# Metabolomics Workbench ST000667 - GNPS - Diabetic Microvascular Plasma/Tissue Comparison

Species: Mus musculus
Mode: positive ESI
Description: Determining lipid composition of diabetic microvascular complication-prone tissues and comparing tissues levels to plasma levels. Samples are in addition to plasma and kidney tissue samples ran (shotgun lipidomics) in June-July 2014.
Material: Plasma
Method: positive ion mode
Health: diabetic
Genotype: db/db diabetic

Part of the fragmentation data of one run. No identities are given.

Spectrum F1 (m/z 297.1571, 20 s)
mz,intensity
239.105,100
297.158,73
59.063,35
131.118,5

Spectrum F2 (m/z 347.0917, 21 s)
mz,intensity
347.093,100
112.896,51
185.992,49
183.995,44
114.893,21
93.019,18
95.017,16
238.995,14
77.990,9
75.994,9
277.063,7
236.999,7
187.991,7
110.046,7
293.993,6
239.105,6
181.997,6
291.998,5

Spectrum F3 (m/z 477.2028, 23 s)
mz,intensity
296.871,100
114.893,73
477.205,51
112.896,47
294.872,46
116.892,37
378.931,29
299.045,25
136.943,25
416.972,24
378.994,23
394.908,21
318.912,18
239.105,17
278.897,15
218.942,15
222.988,15
297.108,15

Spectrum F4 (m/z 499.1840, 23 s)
mz,intensity
318.919,100
136.939,65
138.939,59
236.915,50
220.940,40
218.943,38
316.919,38
400.921,32
112.895,31
315.015,31
334.889,28
499.185,19
234.916,18
318.717,17
300.944,16
302.944,14
299.041,14
283.071,13

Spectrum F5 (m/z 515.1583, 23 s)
mz,intensity
334.889,100
112.895,97
136.940,89
299.044,74
276.901,73
236.914,69
318.916,65
218.942,53
138.937,53
234.917,52
432.837,51
416.894,47
316.921,47
268.832,44
292.871,40
277.061,30
252.856,28
260.762,25

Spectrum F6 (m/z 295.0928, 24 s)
mz,intensity
295.094,100
114.893,83
112.896,13
136.939,9
212.969,3
138.939,3
237.105,2

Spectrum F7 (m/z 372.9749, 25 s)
mz,intensity
299.044,100
372.980,29
315.016,20
112.894,6
114.892,6
291.074,5
116.891,4
222.990,4
135.000,4
150.975,4
166.948,3
356.197,3
275.042,3
275.100,3
192.817,3
96.921,2
315.093,2
298.840,2

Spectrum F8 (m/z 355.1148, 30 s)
mz,intensity
355.116,100
294.930,9
294.995,9
225.052,6
137.036,6
180.053,5
247.088,5
281.073,3
223.064,3
309.015,3
338.179,3
153.031,3
143.082,3
136.941,3
132.064,3
236.105,3
201.087,2
112.892,2

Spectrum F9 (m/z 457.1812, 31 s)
mz,intensity
457.185,100
327.122,10
396.996,8
253.086,6
396.940,5
383.143,4
180.054,4
375.204,4
112.897,4
327.156,3
213.051,3
267.104,3
153.026,2
277.080,2
295.122,2
359.141,2
269.118,2
309.105,1

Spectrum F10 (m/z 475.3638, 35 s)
mz,intensity
475.362,100
376.258,89
59.063,20
100.112,10
415.210,10
394.270,4
458.297,4
355.075,4
302.184,3
60.066,3
293.183,3
419.238,3
415.132,2
363.168,2
373.080,2

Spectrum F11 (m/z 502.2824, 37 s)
mz,intensity
502.276,100
485.308,34
119.084,30
88.076,22
415.220,11
405.938,10
213.113,10
169.176,7
70.069,4

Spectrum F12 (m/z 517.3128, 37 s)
mz,intensity
517.310,100
59.062,19
421.092,11
415.199,11
398.238,8
134.978,6
377.262,5
103.088,4
131.119,1

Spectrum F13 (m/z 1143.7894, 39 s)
mz,intensity
393.285,100
768.534,76
376.258,54
751.508,28
1143.786,18

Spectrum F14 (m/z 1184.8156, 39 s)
mz,intensity
434.311,100
809.561,32
1184.808,14

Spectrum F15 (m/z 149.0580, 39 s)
mz,intensity
149.061,100
105.035,71
77.040,69
121.031,22
65.041,17
51.027,11
91.058,6
53.042,6

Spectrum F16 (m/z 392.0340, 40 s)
mz,intensity
376.252,100
375.246,78
376.269,50
271.940,48
332.045,40
288.054,37
306.181,19
374.242,14
149.017,13
270.037,12
226.051,11
374.228,7
374.255,7
131.074,4

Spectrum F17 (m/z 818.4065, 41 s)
mz,intensity
415.211,100
432.237,38
387.184,22
404.207,17
414.217,16
818.407,11
376.259,9
119.086,8
453.164,6
416.219,6
281.141,4
404.259,4
267.122,4
454.177,3
121.060,3
295.118,3
393.292,3
135.079,3

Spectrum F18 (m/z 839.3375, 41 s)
mz,intensity
453.167,100
425.135,21
839.340,12
425.195,3
414.212,3

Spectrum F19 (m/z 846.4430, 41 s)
mz,intensity
415.211,100
432.239,46
846.445,19
119.086,10
281.137,6
135.080,3

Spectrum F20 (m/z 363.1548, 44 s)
mz,intensity
346.017,100
363.160,51
265.125,44
346.227,18
302.019,16
302.031,14
147.043,12
172.993,10
250.103,9
317.149,8
157.102,8
214.055,8
346.192,7
258.031,6
115.121,6
282.980,4
123.077,4
328.238,4

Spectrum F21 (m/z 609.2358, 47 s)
mz,intensity
195.035,100
415.239,24
549.163,10
116.967,8
414.246,5
414.225,4
512.833,3
134.977,3
549.192,3
415.120,2
397.233,2

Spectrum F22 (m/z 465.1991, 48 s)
mz,intensity
465.200,100
195.038,57
116.969,38
59.062,37
392.246,24
404.987,18
119.058,13
328.111,11
404.966,9
360.915,6
74.097,3

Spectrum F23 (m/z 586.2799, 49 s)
mz,intensity
586.279,100
195.036,99
116.968,11
392.255,6
134.977,4
308.193,4
465.959,3
405.954,3

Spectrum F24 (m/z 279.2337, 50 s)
mz,intensity
98.976,100
158.996,63
159.032,38
201.046,35
149.023,30
219.053,22
279.231,18
177.005,18
219.017,10
177.045,7
116.987,6
173.051,5
219.090,4
237.062,4
261.216,3
121.027,3
219.074,2
205.089,2

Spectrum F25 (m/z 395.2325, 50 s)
mz,intensity
395.228,100
59.063,91
378.265,59
378.178,20
377.263,15
119.085,6
304.193,6
335.145,5
335.035,4
378.294,4
311.203,4
310.200,4
360.180,3
335.188,3
332.169,3
311.187,3
281.225,3
120.088,3

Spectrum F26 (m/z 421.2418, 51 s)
mz,intensity
376.261,100
421.244,98
291.196,93
337.188,68
404.254,43
375.249,34
375.263,28
198.957,19
172.958,19
195.035,19
319.174,18
319.189,18
256.960,14
338.968,13
300.975,12
57.071,12
256.999,12
241.000,11

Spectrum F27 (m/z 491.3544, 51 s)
mz,intensity
491.359,100
392.253,62
195.035,29
308.197,28
374.243,26
431.201,11
59.062,6
100.111,6
116.967,4
224.139,4
474.278,3
207.114,3
333.176,2
431.141,2
390.255,2
447.209,2
430.956,2
431.009,2

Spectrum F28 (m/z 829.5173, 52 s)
mz,intensity
392.254,100
409.279,18
812.485,13
829.514,10
374.244,6
308.196,4
438.267,2

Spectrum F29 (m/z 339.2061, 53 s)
mz,intensity
59.063,100
339.209,67
158.998,19
219.015,13
278.960,12
321.206,11
98.974,9
256.964,8
279.043,7
279.122,6
177.006,6
219.051,5
98.984,4
174.940,4
119.086,3
237.037,3
322.230,3
321.243,3

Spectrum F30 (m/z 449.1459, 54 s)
mz,intensity
449.147,100
393.090,77
337.024,61
260.990,20
151.014,7
431.890,7
208.956,6
163.015,6
284.952,5
195.038,4
337.065,4
57.076,3
431.877,2
98.983,2

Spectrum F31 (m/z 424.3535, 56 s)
mz,intensity
424.350,100
407.272,39
239.151,34
289.111,34
230.244,27
407.198,22
365.129,21
407.334,20
347.020,18
389.254,16
289.100,14
201.089,14
247.093,13
89.064,12
406.272,11
59.061,11
133.087,10
347.177,10

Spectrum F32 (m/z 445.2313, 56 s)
mz,intensity
445.229,100
59.062,24
325.233,6
59.074,5
384.970,5
385.211,5
357.093,3
322.904,3
217.019,2
384.942,2
325.207,2

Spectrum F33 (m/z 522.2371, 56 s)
mz,intensity
449.148,100
393.085,41
522.237,12
337.022,12
505.215,10
260.993,7
385.162,3
466.175,2

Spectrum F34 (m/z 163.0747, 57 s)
mz,intensity
105.034,100
163.078,84
77.040,46
51.026,6
92.052,4
55.059,3
53.039,3

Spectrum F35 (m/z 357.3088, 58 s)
mz,intensity
59.063,100
357.310,57
340.260,15
339.250,11
339.277,7
322.242,7
152.149,5
340.189,5
125.096,5
123.079,4
238.087,4
340.223,4
299.164,3
239.137,3
190.942,3
147.114,2
322.156,2
321.285,2

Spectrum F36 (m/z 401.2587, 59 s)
mz,intensity
59.063,100
401.257,13
296.958,9
240.131,3
299.169,2

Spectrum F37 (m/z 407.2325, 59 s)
mz,intensity
407.231,100
59.062,57
346.030,18
345.244,17
195.033,16
347.021,14
390.270,9
376.258,9
286.979,8
263.237,8
390.196,7
307.149,6
303.036,6
214.960,5
153.091,4
195.045,3
305.179,2
125.095,2

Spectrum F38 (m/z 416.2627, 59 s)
mz,intensity
343.134,100
399.191,99
399.244,69
319.283,52
336.312,36
119.086,32
299.163,20
399.265,19
381.304,14
399.219,14
161.126,13
287.068,12
151.096,12
399.155,12
175.013,12
199.067,11
363.325,11
89.058,11

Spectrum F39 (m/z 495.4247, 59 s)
mz,intensity
184.075,100
495.429,91
195.036,57
331.151,50
393.158,43
435.190,23
331.165,21
349.174,20
373.753,14
185.071,14
98.977,13
124.998,12
435.173,11
59.063,10
437.378,8
123.046,6
216.944,5
374.931,5

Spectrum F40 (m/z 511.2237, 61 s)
mz,intensity
511.219,100
393.146,33
275.067,11
119.087,10
433.172,10
390.970,9
215.048,8
433.189,3
304.849,3
195.025,2
175.016,2
91.062,1
315.104,1

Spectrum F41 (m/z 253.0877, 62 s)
mz,intensity
195.036,100
116.968,95
59.063,32
253.090,9
134.977,7
152.987,4
193.158,3
114.952,3
236.172,3
88.936,2

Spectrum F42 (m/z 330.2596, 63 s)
mz,intensity
149.023,100
91.055,72
313.144,57
205.085,31
239.070,5
313.241,3
313.272,3
121.026,2

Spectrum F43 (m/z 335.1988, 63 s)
mz,intensity
119.087,100
335.201,93
59.064,57
195.035,21
256.969,19
317.193,17
300.231,11
289.167,11
274.974,11
261.189,10
216.954,9
317.161,9
156.105,8
256.951,8
131.091,7
145.066,6
275.169,5
91.061,5

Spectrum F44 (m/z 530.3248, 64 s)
mz,intensity
513.228,100
530.326,89
395.144,28
336.125,20
435.181,18
434.189,14
184.073,13
428.282,7
407.939,7
395.159,6
512.311,6
217.020,6
395.179,5
120.092,5
215.049,4
340.163,3
116.969,3

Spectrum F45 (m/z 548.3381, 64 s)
mz,intensity
548.337,100
468.390,31
451.362,25
391.245,22
392.247,13
489.275,7
489.248,7
133.081,5
375.007,4
531.367,3
429.298,3
195.045,3
309.237,3
173.117,3
307.186,3
301.280,3
290.181,2
531.378,2

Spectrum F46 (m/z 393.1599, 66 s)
mz,intensity
376.258,100
393.162,52
275.083,13
119.085,6
302.188,6
292.204,4
275.174,3
149.025,3
91.054,2
257.070,2
293.181,2
209.127,2
59.063,2

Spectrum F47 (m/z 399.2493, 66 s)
mz,intensity
399.247,100
338.964,32
299.157,26
256.963,22
356.974,17
59.063,16
339.216,15
338.978,13
199.069,13
340.255,9
297.087,6
293.181,6
274.902,6
269.132,5
85.030,5
321.209,4
174.940,4
137.131,4

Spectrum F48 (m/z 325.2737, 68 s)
mz,intensity
59.063,100
208.174,4
307.265,3
265.146,3
308.259,3

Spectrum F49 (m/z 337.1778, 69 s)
mz,intensity
59.063,100
279.092,19
216.947,16
143.084,12
249.158,9
119.088,8
277.021,7
179.146,7
256.972,7
277.162,5
295.169,5
157.018,4
319.179,4
107.045,4
149.130,4
249.186,3
219.124,3
135.081,3

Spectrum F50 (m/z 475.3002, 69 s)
mz,intensity
363.161,100
195.035,82
256.964,68
251.049,55
196.049,43
307.112,38
317.117,31
355.171,25
458.316,19
414.952,18
59.061,7
217.014,6

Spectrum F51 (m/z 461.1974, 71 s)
mz,intensity
195.036,100
116.968,19
461.201,16
134.977,5
152.988,3

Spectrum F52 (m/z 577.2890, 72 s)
mz,intensity
577.288,100
59.063,15
195.035,12
456.936,10
560.380,7
575.442,6
184.074,6
500.319,5
311.219,4
277.209,4
456.920,4
559.359,3
457.227,3
374.939,2
133.087,1
234.187,1
104.104,1

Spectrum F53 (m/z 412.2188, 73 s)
mz,intensity
412.219,100
355.148,33
356.156,28
313.151,8
395.312,4
369.211,3
298.074,2
355.175,2
377.268,2
377.298,2
184.073,1
271.096,1
257.091,1
293.014,1
81.066,1
335.291,1
123.083,1
218.012,1

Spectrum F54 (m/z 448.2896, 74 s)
mz,intensity
390.236,100
448.290,50
59.063,21
306.178,16
196.038,6
57.071,5
307.167,5
195.031,4
85.032,2
254.091,2

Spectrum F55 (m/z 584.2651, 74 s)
mz,intensity
390.235,100
195.036,68
525.224,31
524.220,12
116.967,11
372.057,10
306.179,10
196.041,8
526.285,6
566.098,6
371.055,5
522.264,5
104.108,3
390.065,3
390.277,3
184.072,2
567.237,2

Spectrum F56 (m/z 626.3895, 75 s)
mz,intensity
568.337,100
184.073,13
626.389,10
550.328,6

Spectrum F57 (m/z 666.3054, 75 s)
mz,intensity
666.308,100
606.285,37
367.193,12
550.258,11
503.186,6
104.109,3
547.208,3
487.201,2
539.311,2
445.214,2
282.046,1
236.981,1
393.424,1

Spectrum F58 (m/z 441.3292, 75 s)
mz,intensity
390.237,100
306.178,26
57.072,8
381.276,6
59.064,6
278.966,5
298.946,4

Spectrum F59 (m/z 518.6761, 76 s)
mz,intensity
184.072,100
421.348,60
104.109,34
500.308,28
516.302,23
438.374,21
438.384,21
455.187,16
361.280,14
71.088,13
133.086,12
97.066,7
459.243,5
195.041,5
86.101,5
123.113,3

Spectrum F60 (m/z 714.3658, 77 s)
mz,intensity
520.338,100
714.359,17
184.073,12
502.326,5

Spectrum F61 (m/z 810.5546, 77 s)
mz,intensity
810.550,100
616.173,84
793.525,7
557.164,4
133.085,2

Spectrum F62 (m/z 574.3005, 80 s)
mz,intensity
515.273,100
542.820,27
104.108,23
539.326,21
483.236,20
515.301,17
184.079,15
385.266,14
558.284,12
185.080,11
542.336,10
543.317,10
520.340,10
479.188,9
391.284,8
565.760,7
203.007,7
522.743,7

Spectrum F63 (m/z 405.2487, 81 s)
mz,intensity
405.246,100
303.180,68
375.251,62
291.192,26
57.073,7
321.187,6
207.139,4
274.172,3
135.067,3
220.106,3
318.177,2
219.122,2
237.127,2

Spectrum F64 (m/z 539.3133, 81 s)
mz,intensity
539.311,100
502.329,18
104.108,11
455.184,10
319.193,7
509.775,7
337.270,4
473.195,4
443.189,3
443.247,3
502.263,3
240.099,3
184.075,2
520.336,2
499.214,2
500.765,2
439.200,2
86.097,2

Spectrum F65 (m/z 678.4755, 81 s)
mz,intensity
678.471,100
618.306,38
618.179,18
661.450,15
558.284,7
291.229,4
133.086,3
104.111,2
177.113,2
247.203,2
502.257,2
617.177,1
499.217,1
335.262,1
535.313,1
619.304,1
89.062,1
502.137,1

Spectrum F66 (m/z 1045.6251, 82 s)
mz,intensity
520.337,100
544.336,22
526.344,5
502.330,3
1039.664,2
184.073,2
568.338,2
543.321,2

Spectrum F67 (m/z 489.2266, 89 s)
mz,intensity
489.225,100
105.072,75
237.086,48
195.035,38
295.195,34
431.109,24
369.174,23
119.047,17
429.144,17
409.177,16
369.162,16
383.138,13
59.064,11
447.043,10
249.110,8
480.257,7
387.171,6
294.996,6

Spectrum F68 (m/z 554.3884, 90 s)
mz,intensity
496.337,100
184.073,50
554.390,10
478.328,5

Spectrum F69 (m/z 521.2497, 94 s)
mz,intensity
184.072,100
521.251,65
462.258,32
104.108,27
503.330,25
185.076,23
461.261,17
59.063,11
504.247,10
518.317,9
105.110,9
195.037,6
502.327,6
258.113,6
124.998,5
519.320,5
232.989,5
459.246,4

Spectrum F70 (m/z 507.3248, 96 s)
mz,intensity
496.338,100
507.322,84
459.245,43
478.323,23
184.074,23
104.108,14
313.272,11
490.230,6
498.313,5
240.106,5
462.276,4
415.216,4
462.299,4
419.260,4
480.287,3
86.095,3
367.202,2
195.038,2

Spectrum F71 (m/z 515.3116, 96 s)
mz,intensity
515.311,100
478.327,13
104.107,12
485.777,6
478.259,4
313.272,4
431.193,3
162.948,3
475.204,2
184.074,2
419.183,1
476.767,1
86.098,1
419.245,1
316.956,1
449.193,1
376.020,1
192.957,1

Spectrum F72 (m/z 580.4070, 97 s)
mz,intensity
522.351,100
184.073,36

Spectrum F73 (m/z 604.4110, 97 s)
mz,intensity
546.352,100
604.403,13
184.073,10
528.348,3
104.108,2
528.330,2

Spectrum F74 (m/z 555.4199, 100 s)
mz,intensity
497.342,100
496.338,16
184.073,13
479.330,8
185.076,3
104.108,3
